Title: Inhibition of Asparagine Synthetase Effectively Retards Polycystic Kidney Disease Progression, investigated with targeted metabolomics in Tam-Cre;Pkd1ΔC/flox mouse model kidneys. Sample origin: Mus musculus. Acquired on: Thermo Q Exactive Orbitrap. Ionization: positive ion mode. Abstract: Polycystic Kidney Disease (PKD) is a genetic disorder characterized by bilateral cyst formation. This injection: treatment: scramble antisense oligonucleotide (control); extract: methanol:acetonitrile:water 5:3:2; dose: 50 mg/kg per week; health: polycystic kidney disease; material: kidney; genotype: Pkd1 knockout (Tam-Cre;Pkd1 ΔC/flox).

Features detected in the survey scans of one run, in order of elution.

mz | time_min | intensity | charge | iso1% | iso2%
410.725 | 3.79 | 9.1e5 | 2 | 45 | -
185.997 | 3.79 | 8.5e5 | - | - | -
120.526 | 3.79 | 8.2e5 | - | - | -
101.012 | 3.79 | 7.9e5 | - | - | -
211.010 | 3.79 | 7.5e5 | - | - | -
94.545 | 3.79 | 6.3e5 | - | - | -
91.006 | 3.79 | 6.1e5 | - | - | -
379.243 | 3.79 | 5.9e5 | 2 | 49 | -
132.032 | 3.79 | 5.8e5 | - | - | -
163.965 | 3.79 | 5.2e5 | - | - | -
182.022 | 3.79 | 5.2e5 | - | - | -
106.520 | 3.79 | 4.9e5 | - | - | -
134.530 | 3.79 | 4.9e5 | - | - | -
101.010 | 3.79 | 4.5e5 | - | - | -
311.633 | 3.79 | 4.0e5 | - | - | -
123.040 | 3.79 | 3.9e5 | - | - | -
102.509 | 3.79 | 3.9e5 | - | - | -
208.015 | 3.79 | 3.8e5 | - | - | -
133.975 | 3.79 | 3.5e5 | - | - | -
142.984 | 3.79 | 3.4e5 | - | - | -
291.885 | 3.79 | 3.0e5 | - | - | -
746.606 | 3.79 | 2.8e5 | 1 | 75 | -
361.167 | 3.79 | 2.6e5 | - | - | -
743.542 | 3.79 | 2.0e5 | - | - | -
636.424 | 3.79 | 2.0e5 | - | - | -
158.986 | 3.79 | 1.7e6 | - | - | -
117.960 | 3.79 | 1.5e6 | - | - | -
140.962 | 3.79 | 1.4e6 | - | - | -
100.011 | 3.79 | 1.3e6 | - | - | -
120.026 | 3.79 | 1.3e6 | - | - | -
108.518 | 3.79 | 1.2e6 | - | - | -
73.532 | 3.79 | 1.0e6 | - | - | -
184.485 | 3.79 | 9.8e5 | 2 | 31 | -
143.981 | 3.79 | 9.4e5 | - | - | -
78.999 | 3.79 | 8.8e5 | - | - | -
190.978 | 3.79 | 6.0e5 | - | - | -
121.023 | 3.79 | 5.2e5 | - | - | -
114.559 | 3.79 | 4.9e5 | - | - | -
267.125 | 3.79 | 4.8e5 | - | - | -
418.250 | 3.79 | 4.6e5 | - | - | -
